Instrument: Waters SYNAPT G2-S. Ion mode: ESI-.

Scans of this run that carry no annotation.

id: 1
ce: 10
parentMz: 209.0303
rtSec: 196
MZ: [209.0312,191.0206]
ab: [70,100]

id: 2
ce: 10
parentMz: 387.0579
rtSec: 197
MZ: [347.0416,339.8728,319.9671,259.8756,243.8786,229.8936,227.8628,225.8676,212.9971,212.8720,191.0229,191.0168,146.9312,133.0299,122.0355]
ab: [79,48,47,89,100,63,53,52,44,24,91,62,71,31,37]

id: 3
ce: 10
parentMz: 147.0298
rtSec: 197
MZ: [131.8985]
ab: [100]

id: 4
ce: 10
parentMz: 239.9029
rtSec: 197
MZ: [224.8453,222.8361,195.9159,194.9037,148.8997]
ab: [100,17,38,39,56]

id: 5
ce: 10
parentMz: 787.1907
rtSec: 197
MZ: [787.1890,741.7534,701.9169,662.2169,633.7440,625.1444,567.9622,566.6684,560.8461,502.5674,457.4890,421.8370,408.2971,233.9885]
ab: [100,16,24,58,22,42,16,59,25,31,64,17,18,27]

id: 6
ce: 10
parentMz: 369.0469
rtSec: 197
MZ: [369.0454,217.0541,210.0371,209.0337,209.0282,192.0240,191.0197,179.0370,177.0194,174.9576,161.9150,161.0595,149.0283,147.0297,143.9348,135.0447,134.0399,134.0343,133.0342,133.0291,129.0213,123.0620,123.0431,114.9468,86.0338,85.0329,85.0289,83.0119]
ab: [15,12,19,34,42,7,100,25,8,6,6,9,10,24,10,20,8,6,6,33,27,9,7,7,6,10,51,21]

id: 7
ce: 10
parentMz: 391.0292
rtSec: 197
MZ: [391.0317,391.0255,351.0569,347.0429,331.0443,326.0587,313.3630,299.0166,279.9042,241.0098,233.1427,232.8730,231.0218,205.9144,201.0181,191.0194,187.9296,157.0264,156.0006,150.9998,147.0292,143.0528,141.0176,133.0328,85.0310,85.0269,57.0345]
ab: [39,94,18,18,42,43,10,9,25,12,9,17,13,14,13,100,18,12,12,26,31,26,15,20,24,24,66]

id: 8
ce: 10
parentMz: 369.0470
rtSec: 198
MZ: [369.0488,355.0397,326.8645,298.3326,255.0173,235.7574,209.0309,205.0393,191.0210,179.9927,177.1862,177.0185,176.9164,151.0440,149.0278,149.0227,148.0515,147.0293,134.0396,134.0346,133.0345,133.0296,133.0184,129.0160,122.0407,107.9292,85.0298,72.9945]
ab: [13,18,12,7,10,15,53,18,100,24,22,11,7,13,6,8,10,33,9,14,13,6,12,14,9,11,93,11]

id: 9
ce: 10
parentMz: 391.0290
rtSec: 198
MZ: [391.0288,385.0002,348.8609,347.0383,345.8339,343.8057,322.8536,322.8435,276.8387,255.0143,231.0090,216.9774,213.0053,201.0161,191.9455,191.0197,179.0336,171.0463,170.8768,167.9225,148.9835,148.0524,141.0177,133.0269,102.9574,85.0299]
ab: [100,20,24,24,25,41,43,32,18,54,64,19,60,38,52,73,87,32,83,33,56,23,70,42,29,24]

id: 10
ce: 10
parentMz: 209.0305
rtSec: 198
MZ: [209.0308,191.0168,150.9151,147.0303,85.0309]
ab: [36,100,41,19,39]

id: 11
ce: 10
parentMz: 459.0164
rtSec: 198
MZ: [459.0104,407.7342,404.3900,392.0311,391.0676,391.0345,356.8088,352.0448,351.0078,322.9600,312.0310,301.8875,269.8519,249.9429,242.9406,229.9782,223.0026,201.0262,201.0142,191.0247,130.9642,85.0310]
ab: [35,38,42,57,75,21,21,36,31,89,67,44,58,19,29,79,26,47,100,36,68,47]

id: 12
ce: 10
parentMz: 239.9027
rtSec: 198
MZ: [225.8709,150.9171,132.9016,130.9674]
ab: [33,36,100,31]

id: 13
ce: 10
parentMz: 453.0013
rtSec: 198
MZ: [434.9895,409.0043,408.0030,407.0185,389.9854,316.8174,307.2250,259.0260,243.8868,217.0086,216.9874,204.9838,188.0149,141.9584]
ab: [18,29,41,66,43,37,19,45,83,43,35,100,17,29]

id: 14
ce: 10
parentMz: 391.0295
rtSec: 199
MZ: [391.0264,373.0230,367.1183,357.0233,332.8370,330.3039,324.8403,297.2275,287.8152,254.8869,241.8488,231.0163,212.9999,201.0124,196.8906,191.0205,177.0561,177.0207,174.9547,172.9995,85.0309,85.0271]
ab: [100,11,10,10,11,20,16,13,17,46,21,56,28,14,24,26,29,36,19,34,39,16]

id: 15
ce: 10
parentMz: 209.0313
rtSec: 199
MZ: [85.0313]
ab: [100]

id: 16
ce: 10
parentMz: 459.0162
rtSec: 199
MZ: [459.0122,443.7906,347.0385,339.0056,330.0902,309.0427,298.9938,297.0001,294.8661,238.8671,232.8853,221.8609,213.0065,201.0134,191.0253,111.0078,99.9258,96.9915]
ab: [65,64,41,35,22,100,34,37,63,42,72,57,30,95,37,65,45,79]

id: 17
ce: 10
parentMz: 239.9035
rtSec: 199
MZ: [222.8571,150.9159,149.9083,131.8973,130.9652]
ab: [42,100,70,27,33]

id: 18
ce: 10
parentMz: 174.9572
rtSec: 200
MZ: [160.8937,159.8935,116.9261,86.9761]
ab: [100,51,66,30]

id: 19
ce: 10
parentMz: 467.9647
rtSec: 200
MZ: [461.9346,450.1854,422.9697,370.0967,365.9317,333.9959,333.9752,333.0510,317.9820,311.0245,307.9428,304.9753,286.9684,273.9585,244.9375,235.0312,232.9937,224.9819,206.9770,189.9694,188.9588,187.1830,173.9500]
ab: [51,85,23,47,24,49,54,89,62,100,42,64,32,55,84,22,64,31,51,20,34,20,93]

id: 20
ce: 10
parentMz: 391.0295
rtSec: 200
MZ: [391.0266,332.7518,329.8142,288.9777,287.2684,231.0085,213.0033,208.8748,201.0381,201.0188,191.0279,191.0138,177.0573,173.0065,151.0010,143.0063,141.0157,133.0297,132.0203,101.0213,85.0288]
ab: [100,21,19,14,15,26,35,24,13,19,96,24,50,24,21,39,29,26,17,26,22]

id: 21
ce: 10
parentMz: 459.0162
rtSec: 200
MZ: [459.0110,394.0307,391.0286,380.4618,374.0154,353.0246,308.9913,280.9933,277.0945,271.0179,234.9123,231.0085,206.9534,191.0210,174.9298,152.8932,148.0340,135.0428,85.0309]
ab: [49,14,50,13,13,16,14,25,22,11,15,29,15,11,44,15,19,10,100]

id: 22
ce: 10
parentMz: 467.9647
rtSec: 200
MZ: [467.9679,452.9530,451.8906,406.7879,353.7367,329.9899,279.9926,261.9500,244.9977,244.9891,232.9530,228.9458,216.9586,215.9539,190.9791,140.9908,133.0329,114.9481,113.9404]
ab: [100,22,18,62,28,33,26,25,24,18,30,19,15,41,16,56,30,75,20]

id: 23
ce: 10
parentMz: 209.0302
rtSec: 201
MZ: [85.0282,71.0122]
ab: [81,100]

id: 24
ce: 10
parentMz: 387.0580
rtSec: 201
MZ: [387.0541,341.8615,324.8599,302.0027,299.0467,297.0374,293.9520,251.8456,191.0259,191.0173,166.8642,157.0262,151.0062,147.0358,147.0297,133.0285,129.0165]
ab: [41,15,23,27,30,35,32,19,100,36,17,14,19,14,44,40,32]

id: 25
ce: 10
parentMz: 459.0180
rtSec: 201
MZ: [416.0286,415.0204,413.0122,345.0578,322.8437,303.9772,303.9706,296.9866,280.7834,237.9610,213.0028,201.0142,179.0462,179.0365,176.9642,157.0271,156.0224,147.0286]
ab: [24,53,23,31,28,17,36,48,70,37,100,18,66,61,28,39,64,29]

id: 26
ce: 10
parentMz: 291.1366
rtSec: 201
MZ: [257.2703,245.8740,229.8736,161.0233,112.9872]
ab: [54,54,82,93,100]

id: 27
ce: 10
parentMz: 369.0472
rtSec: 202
MZ: [353.0395,341.9261,339.7891,318.8751,310.8109,304.7650,287.1889,209.0337,209.0275,198.2011,191.0211,189.0580,151.0386,150.9499,147.0303,145.9297,145.0323,134.0374,133.0301,113.9999,111.8766,111.0109,109.8568,105.0362,93.0126,85.0292,72.9948,70.0245]
ab: [10,9,14,9,13,26,35,16,34,9,100,20,10,9,11,26,12,11,36,13,16,23,19,38,15,40,20,18]

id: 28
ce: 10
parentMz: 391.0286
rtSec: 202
MZ: [349.0504,349.0393,347.0423,232.0158,213.0063,213.0005,189.0558,179.0368,169.0152,141.0171,100.0175,85.0310]
ab: [17,15,58,44,34,74,100,24,14,18,19,59]

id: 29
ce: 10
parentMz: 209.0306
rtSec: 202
MZ: [150.9204,102.9418,86.0297]
ab: [100,42,46]

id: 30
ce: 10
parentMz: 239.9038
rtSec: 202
MZ: [222.8582,161.8949,153.9187,151.9245,150.9170,150.9130,149.9057,146.9614,130.9710]
ab: [35,41,30,100,64,29,38,32,26]

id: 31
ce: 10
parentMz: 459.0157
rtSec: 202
MZ: [459.0128,416.8728,414.0126,395.0039,392.0321,392.0224,391.0242,343.0862,308.8603,303.8937,301.8002,242.1875,234.9726,213.0034,201.0181,191.0259,191.0200,148.8853,108.9349]
ab: [56,37,24,52,16,47,30,23,30,27,31,55,30,38,44,54,23,100,48]

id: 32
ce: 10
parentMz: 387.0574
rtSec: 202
MZ: [387.0559,373.0228,347.0461,347.0385,303.0649,288.8817,244.2322,201.0155,194.9952,191.0224,188.9731,85.8833]
ab: [28,100,75,24,39,73,41,39,46,55,31,27]

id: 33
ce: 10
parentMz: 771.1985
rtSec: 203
MZ: [771.2045,750.4664,656.8488,631.8154,610.1757,610.1473,609.1464,591.7037,542.6349,486.9017,429.0851,406.9569,285.0316,99.0126]
ab: [65,44,21,49,23,22,100,30,26,28,19,62,28,58]

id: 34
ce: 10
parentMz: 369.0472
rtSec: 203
MZ: [352.0526,258.8387,218.8560,211.8826,210.0500,209.0309,191.0247,191.0175,189.8053,179.0351,177.0231,173.0089,162.0306,161.0652,147.0300,133.0301,130.0236,111.0107,85.0303]
ab: [10,16,18,16,15,100,49,57,8,17,32,10,16,12,92,8,24,20,26]

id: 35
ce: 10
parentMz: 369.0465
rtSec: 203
MZ: [358.2739,339.3706,322.7147,305.8624,257.7460,248.8156,241.9342,237.9604,233.0475,226.8764,223.1947,209.0313,205.0393,191.0224,190.9958,189.0610,179.0352,173.0083,157.9642,155.0517,135.0481,133.0320,129.0731,123.0479,118.0936,106.0411,98.0838,85.0299]
ab: [10,11,18,14,9,6,20,15,8,17,16,100,10,73,24,19,22,12,10,16,16,13,29,9,14,9,6,59]

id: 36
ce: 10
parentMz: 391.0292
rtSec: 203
MZ: [329.0259,255.0148,241.8310,233.0497,231.0132,214.1694,213.0062,213.0005,207.0701,194.9885,179.0322,177.0201,151.9211,135.0441,85.0292,72.0837]
ab: [22,29,41,22,67,22,13,52,27,33,23,16,12,100,33,39]

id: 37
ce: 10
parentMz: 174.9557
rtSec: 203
MZ: [131.5069,130.9661,86.9760,65.9526]
ab: [17,100,38,42]

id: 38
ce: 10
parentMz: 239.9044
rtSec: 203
MZ: [239.9022,224.8503,151.9157,150.9191,149.9075,131.8972]
ab: [53,70,47,33,100,79]

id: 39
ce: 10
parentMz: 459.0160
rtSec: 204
MZ: [459.0168,405.6989,392.0364,391.0351,370.0225,348.0505,348.0367,327.8059,324.8758,323.7770,318.1738,298.7997,211.8372,191.0199,147.8947,133.0286]
ab: [36,24,52,30,36,26,55,94,100,32,30,23,27,48,53,41]

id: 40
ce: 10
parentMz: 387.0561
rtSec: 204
MZ: [387.0532,349.7728,339.8662,293.1801,288.9085,276.8567,191.0179,188.9634,147.0295,127.0083,111.0101]
ab: [31,27,15,19,25,27,100,52,39,46,60]

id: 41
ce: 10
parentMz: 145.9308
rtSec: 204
MZ: [102.9485]
ab: [100]

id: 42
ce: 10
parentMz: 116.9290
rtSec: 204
MZ: [116.9281]
ab: [100]

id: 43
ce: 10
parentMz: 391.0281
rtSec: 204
MZ: [329.8077,305.8327,305.8250,301.8152,243.9401,241.9701,212.9970,208.8645,201.0219,191.0258,190.9300,155.8592,149.9044]
ab: [34,34,28,60,100,43,48,29,82,32,34,26,83]

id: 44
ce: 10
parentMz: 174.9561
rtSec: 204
MZ: [146.9634,130.9683,90.9710,86.9753]
ab: [40,100,45,28]

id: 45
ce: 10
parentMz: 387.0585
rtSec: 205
MZ: [387.0616,369.7975,326.8151,294.8260,281.8864,280.8758,263.7930,243.8865,211.8531,211.0917,191.0256,191.0193,179.0359,157.0258,148.0354,147.0302]
ab: [20,37,18,41,66,61,100,19,46,20,60,98,57,68,57,47]

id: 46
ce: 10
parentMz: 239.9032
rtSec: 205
MZ: [150.9144,86.9753]
ab: [100,79]

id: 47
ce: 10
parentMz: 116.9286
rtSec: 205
MZ: [116.9281,99.9268]
ab: [100,58]

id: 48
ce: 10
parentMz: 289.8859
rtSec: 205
MZ: [247.8478,245.8662,243.8852,243.8750,211.8723,194.9037]
ab: [100,70,39,52,61,54]

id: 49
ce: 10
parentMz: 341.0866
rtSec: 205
MZ: [229.8772,208.8337]
ab: [100,31]

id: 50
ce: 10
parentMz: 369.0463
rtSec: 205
MZ: [369.0422,351.0989,338.9532,310.8093,304.9148,242.7992,209.0386,209.0280,191.0171,175.0417,173.0526,173.0067,147.0286,135.0466,133.0288,105.0351,85.0281]
ab: [14,34,27,17,22,14,35,33,100,35,39,57,29,16,98,51,34]

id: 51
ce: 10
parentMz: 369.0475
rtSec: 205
MZ: [351.2807,325.0575,324.8615,317.9293,308.8462,294.8804,279.7449,263.0557,261.7164,209.0332,209.0273,191.0229,191.0159,175.1032,173.1891,165.0400,159.0970,123.0440,117.9874,99.0952,85.0306,76.0644,66.9180,66.0784,55.9148]
ab: [42,31,9,9,7,13,9,15,26,21,31,25,27,9,9,9,31,8,8,22,100,12,25,7,30]
